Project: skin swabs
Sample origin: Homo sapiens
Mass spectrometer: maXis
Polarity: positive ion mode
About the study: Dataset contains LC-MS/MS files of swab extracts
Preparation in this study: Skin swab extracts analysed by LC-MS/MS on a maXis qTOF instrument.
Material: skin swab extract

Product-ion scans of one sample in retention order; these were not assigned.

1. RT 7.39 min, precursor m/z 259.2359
95.086, 61 | 109.100, 42 | 119.087, 42 | 121.102, 21 | 125.131, 36 | 133.101, 38 |
135.113, 59 | 147.114, 23 | 149.135, 25 | 150.136, 21 | 163.148, 116 | 164.150, 57 |
177.164, 999 | 178.169, 164 | 189.164, 581 | 190.166, 61 | 203.178, 42

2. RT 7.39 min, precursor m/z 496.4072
89.059, 50 | 104.080, 37 | 107.069, 28 | 117.092, 100 | 133.085, 211 | 135.087, 24 |
159.111, 30 | 177.109, 66 | 179.124, 24 | 195.125, 56 | 197.224, 61 | 221.139, 55 |
241.250, 32 | 243.214, 31 | 259.246, 39 | 267.192, 37 | 281.058, 32 | 283.178, 109 |
285.282, 24 | 295.273, 37 | 297.857, 26 | 329.302, 42 | 349.174, 25 | 379.984, 28 |
391.341, 26 | 419.165, 34 | 435.365, 25 | 440.392, 31 | 461.224, 25 | 479.395, 999 |
480.398, 288 | 480.463, 35 | 481.396, 33 | 493.088, 30 | 493.343, 38 | 494.329, 26

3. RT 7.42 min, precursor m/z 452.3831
89.058, 134 | 91.073, 64 | 111.119, 99 | 133.087, 105 | 151.096, 72 | 177.113, 175 |
227.104, 67 | 228.118, 84 | 231.139, 55 | 239.154, 200 | 270.327, 92 | 285.276, 90 |
330.399, 39 | 338.214, 47 | 352.154, 62 | 369.297, 85 | 391.339, 69 | 417.265, 69 |
418.344, 61 | 426.176, 81 | 428.199, 96 | 435.367, 999 | 435.447, 110 | 436.370, 410 |
437.363, 62 | 438.382, 58 | 440.307, 23 | 452.388, 279

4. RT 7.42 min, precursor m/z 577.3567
90.054, 492 | 117.093, 361 | 131.111, 429 | 166.090, 403 | 177.111, 324 | 187.124, 434 |
229.123, 392 | 236.026, 329 | 249.176, 481 | 250.183, 492 | 275.159, 361 | 291.146, 324 |
296.290, 309 | 308.228, 507 | 359.157, 539 | 360.180, 492 | 369.300, 340 | 374.737, 309 |
375.311, 434 | 395.260, 335 | 421.238, 398 | 427.811, 513 | 449.291, 586 | 481.413, 324 |
483.898, 282 | 560.312, 392 | 569.852, 303 | 574.387, 518 | 574.634, 293 | 574.901, 445 |
575.388, 999

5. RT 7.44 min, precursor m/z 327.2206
121.091, 49 | 198.089, 46 | 215.179, 41 | 219.208, 37 | 268.258, 47 | 325.226, 34 |
325.271, 999

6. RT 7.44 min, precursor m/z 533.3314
82.946, 590 | 99.080, 476 | 101.092, 403 | 103.075, 578 | 161.112, 578 | 173.114, 476 |
176.100, 476 | 191.129, 819 | 192.130, 476 | 228.120, 891 | 229.224, 391 | 235.122, 644 |
254.826, 433 | 261.213, 518 | 263.142, 608 | 286.277, 409 | 319.112, 590 | 367.275, 512 |
377.228, 596 | 417.732, 476 | 458.373, 512 | 461.271, 415 | 479.276, 421 | 491.320, 451 |
492.295, 458 | 493.295, 506 | 496.335, 409 | 531.256, 999 | 531.299, 614 | 531.405, 494

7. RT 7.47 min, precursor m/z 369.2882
121.100, 258 | 228.121, 192 | 244.124, 153 | 268.260, 108 | 310.024, 135 | 327.223, 999 |
327.654, 69 | 328.234, 414 | 341.060, 138 | 345.233, 234 | 345.812, 69 | 346.241, 372 |
346.325, 156 | 367.284, 150

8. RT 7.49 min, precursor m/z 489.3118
83.050, 88 | 89.064, 131 | 101.059, 157 | 103.075, 97 | 127.140, 114 | 133.084, 171 |
148.106, 93 | 175.135, 121 | 192.138, 100 | 219.119, 156 | 243.173, 92 | 244.187, 124 |
258.118, 106 | 263.197, 90 | 284.183, 86 | 287.142, 103 | 291.197, 99 | 303.868, 160 |
319.105, 92 | 323.243, 170 | 324.089, 95 | 324.219, 138 | 347.198, 106 | 355.201, 138 |
365.254, 103 | 373.212, 135 | 388.131, 86 | 399.168, 113 | 418.213, 89 | 431.242, 114 |
433.514, 89 | 469.329, 121 | 471.321, 106 | 487.340, 127 | 487.375, 214 | 489.315, 999

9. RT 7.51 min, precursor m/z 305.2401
91.052, 52 | 109.102, 181 | 163.143, 117 | 174.949, 145 | 177.162, 56 | 200.860, 168 |
207.125, 218 | 212.235, 386 | 235.107, 196 | 248.042, 106 | 259.241, 999 | 260.251, 155 |
260.280, 134 | 287.206, 218 | 303.229, 140 | 305.244, 919

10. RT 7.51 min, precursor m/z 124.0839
122.745, 42 | 123.096, 199 | 124.032, 69 | 124.087, 999

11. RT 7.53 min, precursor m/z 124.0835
81.068, 58 | 107.061, 62 | 115.956, 55 | 116.971, 49 | 120.031, 9 | 124.087, 999

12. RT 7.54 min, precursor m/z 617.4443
103.077, 766 | 133.085, 433 | 145.124, 539 | 161.111, 453 | 162.903, 473 | 188.009, 379 |
191.181, 446 | 205.139, 446 | 227.105, 379 | 229.033, 526 | 242.071, 546 | 252.196, 493 |
263.184, 419 | 265.166, 646 | 271.240, 533 | 303.155, 546 | 309.223, 613 | 338.944, 419 |
339.003, 373 | 355.309, 819 | 371.138, 479 | 373.314, 826 | 533.290, 533 | 538.833, 439 |
553.911, 539 | 555.875, 466 | 562.360, 533 | 569.963, 526 | 575.450, 486 | 587.859, 439 |
592.137, 426 | 599.231, 373 | 601.539, 999 | 602.536, 439 | 615.460, 453 | 615.506, 426

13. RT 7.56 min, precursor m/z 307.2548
92.055, 74 | 95.084, 999 | 97.102, 398 | 107.083, 472 | 118.089, 222 | 123.109, 425 |
128.112, 305 | 165.161, 569 | 171.139, 384 | 191.178, 310 | 192.141, 430 | 224.167, 268 |
231.205, 245 | 245.223, 222 | 254.875, 412 | 261.253, 398 | 262.260, 333 | 265.217, 240 |
271.249, 675 | 271.897, 217 | 289.254, 176 | 305.148, 328 | 305.243, 291

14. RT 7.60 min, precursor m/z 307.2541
81.072, 613 | 95.088, 825 | 97.065, 856 | 97.100, 621 | 109.086, 552 | 125.093, 394 |
138.133, 530 | 141.092, 666 | 147.117, 681 | 148.089, 643 | 149.131, 567 | 159.116, 583 |
163.145, 787 | 165.132, 999 | 189.173, 515 | 193.161, 356 | 200.861, 409 | 209.150, 696 |
267.162, 575 | 271.241, 530 | 289.196, 378 | 289.253, 552 | 290.255, 492 | 305.243, 341

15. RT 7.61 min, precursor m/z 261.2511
95.087, 524 | 97.101, 587 | 109.100, 999 | 110.104, 391 | 123.115, 475 | 125.132, 475 |
136.120, 286 | 137.128, 314 | 149.132, 587 | 165.164, 454 | 204.109, 545 | 205.190, 468

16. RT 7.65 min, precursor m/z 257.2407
89.061, 948 | 95.101, 746 | 97.051, 948 | 97.117, 525 | 101.069, 464 | 103.074, 847 |
115.964, 837 | 125.093, 706 | 138.907, 847 | 139.995, 797 | 145.125, 868 | 152.146, 716 |
177.158, 646 | 188.123, 585 | 191.181, 727 | 215.193, 676 | 215.865, 999 | 216.890, 666 |
230.145, 676 | 234.004, 696 | 237.217, 383

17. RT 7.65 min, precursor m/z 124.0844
95.049, 52 | 124.086, 999

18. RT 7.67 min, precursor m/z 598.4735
81.028, 216 | 87.043, 226 | 89.063, 196 | 98.101, 160 | 133.084, 669 | 145.091, 260 |
162.121, 165 | 174.156, 172 | 176.134, 179 | 185.198, 182 | 209.229, 247 | 221.141, 158 |
226.161, 170 | 232.133, 264 | 273.248, 194 | 299.261, 165 | 299.302, 218 | 323.063, 213 |
349.976, 223 | 357.329, 335 | 371.223, 209 | 387.243, 177 | 389.325, 162 | 404.276, 167 |
430.275, 226 | 456.310, 165 | 461.280, 218 | 467.407, 167 | 483.375, 201 | 503.284, 182 |
523.304, 213 | 538.198, 182 | 581.462, 999 | 582.462, 349 | 596.377, 764 | 596.921, 170

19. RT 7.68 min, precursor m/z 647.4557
87.042, 724 | 89.097, 880 | 169.081, 770 | 190.150, 724 | 191.118, 541 | 219.178, 669 |
243.238, 614 | 266.203, 523 | 289.155, 440 | 291.202, 669 | 308.221, 422 | 326.203, 944 |
345.209, 532 | 352.246, 605 | 378.918, 477 | 426.316, 486 | 427.100, 779 | 461.108, 449 |
481.947, 788 | 489.804, 797 | 500.139, 477 | 502.241, 532 | 511.361, 587 | 530.054, 458 |
561.363, 642 | 562.371, 495 | 568.448, 678 | 576.390, 568 | 607.356, 449 | 609.482, 458 |
621.026, 541 | 636.897, 761 | 644.594, 853 | 645.441, 880 | 645.513, 495 | 645.581, 999

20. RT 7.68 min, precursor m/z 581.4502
87.047, 111 | 101.070, 101 | 117.090, 111 | 133.066, 108 | 133.084, 103 | 177.116, 146 |
179.117, 94 | 191.129, 111 | 219.154, 125 | 223.150, 78 | 229.217, 74 | 249.170, 112 |
252.164, 155 | 265.168, 142 | 273.137, 160 | 283.261, 160 | 299.286, 110 | 299.351, 77 |
300.228, 130 | 321.954, 92 | 371.229, 136 | 408.196, 114 | 419.163, 73 | 456.341, 106 |
493.377, 101 | 519.260, 81 | 536.369, 74 | 550.360, 125 | 556.312, 78 | 573.381, 229 |
574.394, 97 | 578.373, 77 | 579.315, 81 | 579.383, 999

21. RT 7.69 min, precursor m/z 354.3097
95.033, 76 | 99.064, 45 | 102.037, 24 | 111.062, 50 | 115.053, 115 | 117.072, 74 |
127.098, 69 | 130.076, 96 | 131.089, 137 | 132.093, 60 | 143.087, 98 | 145.109, 44 |
147.047, 47 | 154.100, 49 | 163.115, 43 | 213.172, 50 | 216.905, 35 | 239.219, 48 |
264.058, 77 | 267.253, 50 | 291.900, 48 | 295.281, 51 | 296.287, 57 | 313.291, 355 |
314.296, 94 | 331.304, 999 | 332.309, 452 | 333.304, 44 | 337.319, 62 | 338.148, 25 |
345.321, 43 | 345.807, 27 | 350.305, 34 | 352.357, 58

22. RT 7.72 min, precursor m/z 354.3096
79.009, 90 | 99.059, 239 | 113.077, 111 | 115.055, 140 | 116.061, 149 | 117.070, 100 |
131.087, 185 | 178.074, 108 | 188.127, 84 | 215.023, 95 | 225.254, 59 | 253.239, 133 |
285.262, 87 | 289.730, 77 | 293.229, 95 | 293.260, 79 | 297.855, 76 | 303.266, 80 |
313.298, 87 | 314.292, 111 | 314.354, 36 | 315.049, 70 | 330.297, 34 | 331.301, 999 |
331.330, 191 | 332.306, 651 | 333.300, 240 | 349.315, 31 | 351.979, 31 | 352.320, 31

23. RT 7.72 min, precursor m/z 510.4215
87.060, 161 | 89.059, 196 | 90.077, 60 | 133.084, 167 | 134.086, 109 | 143.108, 92 |
158.985, 115 | 161.121, 115 | 177.106, 77 | 178.119, 107 | 215.086, 83 | 219.204, 92 |
221.139, 87 | 225.258, 71 | 228.116, 131 | 229.121, 76 | 229.209, 64 | 239.149, 184 |
246.154, 97 | 254.981, 68 | 265.167, 104 | 276.880, 85 | 283.127, 64 | 294.128, 109 |
345.195, 87 | 347.241, 65 | 357.924, 104 | 359.196, 61 | 384.281, 105 | 395.138, 73 |
423.173, 91 | 483.361, 61 | 493.409, 999 | 494.407, 219 | 507.425, 68 | 508.584, 974

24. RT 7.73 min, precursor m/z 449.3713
89.058, 999 | 97.099, 76 | 102.954, 172 | 129.089, 126 | 133.085, 395 | 144.979, 197 |
149.024, 195 | 152.099, 202 | 177.092, 180 | 177.116, 182 | 195.120, 167 | 222.139, 129 |
226.034, 202 | 228.116, 111 | 228.277, 157 | 235.144, 195 | 239.148, 387 | 241.109, 106 |
245.018, 180 | 245.050, 144 | 255.255, 119 | 270.998, 230 | 271.063, 149 | 311.115, 139 |
315.157, 167 | 317.080, 212 | 321.184, 190 | 345.023, 182 | 361.323, 175 | 391.177, 177 |
405.353, 139 | 427.308, 218 | 431.346, 180 | 447.223, 114 | 447.305, 212 | 449.377, 789

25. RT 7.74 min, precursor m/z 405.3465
89.061, 711 | 111.114, 318 | 119.960, 117 | 133.083, 510 | 151.091, 242 | 177.114, 233 |
195.125, 999 | 196.122, 312 | 211.252, 47 | 228.120, 204 | 234.991, 256 | 261.173, 102 |
273.887, 195 | 286.077, 192 | 299.290, 201 | 322.209, 175 | 330.926, 210 | 357.942, 172 |
363.211, 350 | 403.296, 163

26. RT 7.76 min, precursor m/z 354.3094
99.061, 100 | 101.078, 41 | 107.046, 50 | 111.061, 47 | 117.073, 91 | 125.135, 71 |
127.098, 51 | 129.071, 167 | 131.091, 39 | 135.078, 61 | 147.081, 59 | 154.105, 49 |
172.112, 52 | 182.866, 36 | 211.189, 41 | 217.016, 23 | 228.119, 78 | 233.859, 30 |
270.193, 34 | 271.138, 42 | 295.274, 36 | 303.273, 49 | 313.288, 302 | 314.297, 53 |
331.303, 999 | 332.319, 30 | 333.308, 58 | 334.304, 41 | 336.303, 41 | 349.306, 41 |
350.322, 25 | 352.329, 34

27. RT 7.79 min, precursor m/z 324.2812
95.086, 242 | 97.095, 56 | 122.102, 230 | 125.130, 165 | 129.128, 304 | 135.123, 230 |
150.137, 245 | 157.126, 334 | 171.173, 228 | 181.156, 225 | 184.084, 154 | 199.165, 230 |
202.798, 118 | 205.192, 242 | 209.199, 222 | 225.046, 239 | 247.242, 278 | 248.253, 165 |
253.102, 204 | 256.122, 154 | 260.861, 121 | 261.801, 56 | 265.250, 996 | 266.232, 207 |
266.259, 511 | 267.045, 50 | 268.966, 35 | 269.152, 98 | 279.849, 148 | 282.312, 488 |
283.261, 999 | 284.277, 378 | 324.285, 62

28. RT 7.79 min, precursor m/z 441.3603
93.073, 347 | 95.090, 504 | 119.087, 509 | 122.912, 411 | 178.134, 377 | 178.173, 426 |
187.150, 347 | 189.163, 460 | 192.185, 343 | 201.171, 553 | 203.179, 436 | 206.157, 392 |
207.174, 999 | 213.116, 347 | 215.180, 294 | 217.160, 323 | 218.197, 299 | 221.193, 446 |
233.037, 313 | 306.168, 343 | 314.111, 264 | 321.262, 446 | 343.302, 304 | 353.316, 304 |
355.305, 323 | 356.302, 490 | 361.988, 328 | 377.983, 323 | 396.189, 313 | 417.225, 289 |
422.811, 377 | 423.370, 440 | 424.361, 411 | 425.366, 607 | 438.503, 411 | 439.322, 362

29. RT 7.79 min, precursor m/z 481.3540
81.031, 856 | 101.064, 500 | 117.102, 703 | 139.033, 999 | 171.171, 652 | 207.022, 610 |
208.156, 339 | 215.894, 754 | 219.174, 830 | 221.142, 559 | 233.147, 584 | 242.938, 330 |
260.010, 534 | 263.179, 584 | 285.016, 779 | 287.251, 432 | 308.218, 440 | 308.939, 694 |
335.262, 618 | 357.194, 737 | 360.993, 584 | 388.275, 550 | 399.124, 559 | 399.167, 568 |
422.097, 534 | 425.311, 542 | 428.290, 517 | 431.349, 432 | 443.004, 627 | 447.281, 364 |
457.113, 288 | 461.281, 390 | 476.291, 652 | 479.355, 263

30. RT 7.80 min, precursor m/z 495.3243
100.082, 340 | 103.076, 652 | 117.091, 555 | 133.080, 520 | 133.106, 832 | 134.091, 423 |
147.102, 728 | 161.114, 465 | 175.132, 999 | 177.105, 284 | 185.190, 944 | 186.189, 416 |
205.140, 257 | 234.185, 437 | 284.818, 451 | 287.081, 451 | 304.287, 590 | 333.198, 284 |
361.187, 458 | 365.255, 361 | 385.119, 500 | 405.250, 444 | 425.317, 312 | 438.315, 673 |
448.116, 541 | 451.336, 416 | 454.278, 208 | 475.296, 680 | 475.393, 361 | 479.411, 798 |
480.392, 520 | 481.250, 319 | 492.309, 472 | 493.255, 319

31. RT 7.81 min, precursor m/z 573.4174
140.071, 565 | 178.958, 440 | 186.128, 670 | 211.141, 434 | 213.220, 638 | 228.118, 348 |
229.127, 532 | 231.166, 539 | 235.139, 565 | 255.222, 388 | 309.198, 375 | 315.242, 999 |
338.347, 493 | 363.992, 519 | 371.834, 309 | 473.888, 289 | 482.277, 355 | 493.394, 558 |
510.173, 335 | 525.210, 381 | 534.038, 585 | 537.041, 315 | 540.525, 177 | 549.286, 263 |
558.401, 230 | 564.324, 151 | 569.367, 427 | 571.391, 394 | 571.547, 440 | 571.858, 736

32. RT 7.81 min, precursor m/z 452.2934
110.103, 692 | 162.101, 184 | 184.889, 554 | 219.165, 392 | 222.151, 792 | 346.967, 415 |
349.183, 446 | 352.109, 315 | 368.975, 538 | 390.961, 323 | 401.027, 546 | 409.255, 999 |
411.747, 576 | 412.991, 376 | 436.372, 446 | 441.809, 576

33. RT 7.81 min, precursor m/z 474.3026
137.012, 551 | 166.095, 999 | 176.133, 551 | 224.178, 536 | 228.119, 646 | 230.002, 543 |
237.112, 411 | 254.148, 771 | 261.170, 455 | 277.718, 705 | 303.828, 845 | 307.180, 478 |
347.180, 419 | 351.259, 338 | 364.174, 500 | 394.733, 419 | 430.901, 514 | 431.357, 360 |
435.254, 705 | 454.415, 419 | 457.381, 345 | 471.318, 316 | 471.370, 698 | 472.367, 573 |
474.306, 411

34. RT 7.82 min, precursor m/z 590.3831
117.092, 658 | 145.124, 767 | 177.115, 782 | 186.124, 666 | 191.123, 457 | 226.152, 697 |
228.121, 604 | 237.078, 519 | 268.163, 588 | 277.192, 550 | 287.272, 643 | 307.222, 465 |
313.750, 534 | 320.237, 418 | 336.266, 550 | 339.197, 519 | 407.306, 519 | 422.278, 581 |
445.326, 527 | 477.268, 534 | 481.335, 441 | 504.911, 488 | 525.298, 503 | 537.301, 519 |
543.386, 527 | 549.443, 449 | 566.929, 441 | 571.480, 441 | 578.000, 565 | 579.948, 790 |
587.411, 999 | 587.535, 449 | 588.417, 643

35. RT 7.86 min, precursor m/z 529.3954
89.063, 999 | 101.060, 640 | 145.126, 768 | 147.101, 589 | 196.862, 495 | 200.852, 350 |
210.110, 572 | 221.143, 444 | 228.125, 572 | 257.219, 427 | 258.134, 632 | 272.032, 598 |
274.928, 393 | 301.184, 623 | 305.904, 615 | 315.169, 691 | 317.679, 836 | 318.775, 632 |
338.326, 486 | 350.043, 802 | 371.253, 435 | 411.293, 410 | 434.034, 640 | 437.112, 427 |
484.145, 452 | 508.418, 606 | 509.401, 290 | 526.380, 495 | 526.590, 726 | 527.391, 333

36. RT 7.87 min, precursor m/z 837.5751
247.904, 279 | 284.818, 279 | 288.286, 519 | 290.171, 262 | 390.912, 498 | 415.313, 279 |
440.962, 236 | 458.699, 202 | 462.185, 244 | 473.281, 317 | 477.298, 137 | 564.226, 317 |
565.944, 274 | 571.222, 231 | 575.146, 172 | 609.380, 180 | 621.291, 223 | 659.994, 214 |
703.000, 253 | 706.313, 189 | 717.510, 206 | 719.515, 283 | 723.433, 137 | 724.800, 236 |
759.813, 446 | 763.581, 322 | 767.398, 455 | 773.521, 356 | 778.489, 424 | 779.456, 172 |
786.500, 339 | 792.772, 150 | 834.505, 322 | 834.592, 343 | 835.569, 999 | 835.926, 142

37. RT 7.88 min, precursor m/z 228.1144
90.979, 783 | 186.958, 891 | 191.180, 999 | 211.123, 693

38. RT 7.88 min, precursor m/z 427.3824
83.083, 480 | 88.042, 567 | 109.105, 701 | 119.977, 581 | 121.102, 346 | 124.079, 408 |
149.131, 327 | 150.135, 274 | 165.132, 846 | 179.143, 322 | 184.921, 303 | 191.180, 360 |
192.178, 307 | 193.192, 327 | 203.180, 322 | 207.208, 351 | 219.027, 67 | 219.213, 846 |
228.121, 999 | 229.167, 130 | 285.166, 413 | 301.143, 255 | 302.787, 115 | 379.789, 303 |
384.776, 432 | 409.386, 716 | 411.486, 96 | 425.300, 264 | 425.371, 331

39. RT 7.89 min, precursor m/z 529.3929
87.046, 999 | 228.132, 908 | 229.210, 536 | 268.960, 663 | 297.329, 463 | 319.306, 626 |
362.017, 754 | 414.704, 508 | 417.265, 881 | 483.717, 390 | 489.039, 445 | 500.712, 527 |
511.399, 536 | 526.432, 590 | 526.849, 699 | 527.320, 508 | 527.443, 300

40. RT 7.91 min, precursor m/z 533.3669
127.145, 281 | 131.106, 148 | 134.098, 376 | 177.121, 228 | 187.127, 369 | 205.132, 266 |
212.196, 213 | 213.109, 255 | 223.057, 148 | 228.121, 559 | 229.219, 285 | 349.300, 194 |
352.030, 186 | 358.052, 285 | 379.245, 266 | 387.229, 369 | 393.956, 186 | 406.241, 148 |
406.348, 266 | 408.298, 323 | 465.932, 296 | 470.692, 190 | 491.430, 217 | 492.705, 144 |
501.288, 213 | 513.418, 209 | 530.416, 999 | 531.373, 179 | 531.407, 224 | 531.546, 304
